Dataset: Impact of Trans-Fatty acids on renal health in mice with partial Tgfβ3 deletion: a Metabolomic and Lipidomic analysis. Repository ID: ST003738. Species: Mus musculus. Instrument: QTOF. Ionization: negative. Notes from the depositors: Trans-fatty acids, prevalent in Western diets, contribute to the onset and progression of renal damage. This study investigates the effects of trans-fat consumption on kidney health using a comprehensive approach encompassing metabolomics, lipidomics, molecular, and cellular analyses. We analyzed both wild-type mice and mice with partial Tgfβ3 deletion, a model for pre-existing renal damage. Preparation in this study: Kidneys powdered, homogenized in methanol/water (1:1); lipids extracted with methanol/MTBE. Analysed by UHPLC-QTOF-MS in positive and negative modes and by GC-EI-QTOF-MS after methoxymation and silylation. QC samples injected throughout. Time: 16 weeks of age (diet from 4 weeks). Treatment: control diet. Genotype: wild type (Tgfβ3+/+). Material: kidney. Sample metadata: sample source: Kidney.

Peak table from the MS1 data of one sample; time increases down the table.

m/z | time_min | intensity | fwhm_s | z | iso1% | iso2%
162.839 | 12.98 | 1.4e3 | 329 | - | - | -
473.400 | 13.01 | 1.1e3 | 59 | - | - | -
99.945 | 13.01 | 1.1e3 | 6 | - | - | -
406.861 | 13.04 | 1.2e3 | 278 | - | - | -
494.878 | 13.06 | 1.3e3 | 230 | - | - | -
375.843 | 13.11 | 1.2e3 | 61 | - | - | -
849.548 | 13.11 | 9.3e2 | 34 | - | - | -
129.976 | 13.14 | 1.1e3 | 55 | - | - | -
596.010 | 13.18 | 2.2e3 | 250 | - | - | -
394.891 | 13.18 | 1.5e3 | 169 | - | - | -
426.891 | 13.19 | 1.1e3 | 301 | - | - | -
824.543 | 13.21 | 2.6e3 | 38 | 1 | 51 | 34
241.058 | 13.21 | 9.8e2 | 69 | - | - | -
688.492 | 13.23 | 1.8e3 | 21 | - | - | -
654.299 | 13.23 | 1.2e3 | 59 | 1 | 51 | -
726.111 | 13.23 | 9.4e2 | 87 | - | - | -
236.949 | 13.24 | 1.3e3 | 61 | - | - | -
848.546 | 13.26 | 1.5e3 | 44 | - | - | -
788.533 | 13.26 | 1.0e3 | 46 | - | - | -
433.969 | 13.26 | 9.7e2 | 119 | - | - | -
740.088 | 13.28 | 1.0e3 | 15 | - | - | -
301.932 | 13.29 | 2.0e3 | 254 | - | - | -
873.158 | 13.29 | 1.3e3 | 204 | - | - | -
363.927 | 13.29 | 1.2e3 | 33 | - | - | -
800.125 | 13.31 | 1.1e3 | 106 | - | - | -
806.497 | 13.31 | 9.7e2 | 5 | - | - | -
327.962 | 13.31 | 9.5e2 | 24 | - | - | -
456.008 | 13.34 | 1.0e3 | 53 | - | - | -
773.580 | 13.36 | 1.8e3 | 27 | - | - | -
751.584 | 13.36 | 1.3e3 | 27 | - | - | -
896.080 | 13.36 | 1.1e3 | 190 | - | - | -
183.923 | 13.36 | 9.4e2 | 23 | - | - | -
1036.994 | 13.38 | 9.7e2 | 508 | - | - | -
292.986 | 13.39 | 1.4e3 | 24 | - | - | -
340.985 | 13.41 | 1.8e3 | 324 | - | - | -
99.944 | 13.41 | 1.0e3 | 4 | - | - | -
536.505 | 13.43 | 2.8e3 | 11 | 1 | 39 | -
652.475 | 13.43 | 1.2e3 | 11 | - | - | -
774.581 | 13.43 | 1.0e3 | 29 | - | - | -
572.482 | 13.44 | 1.8e3 | 11 | 1 | 48 | 40
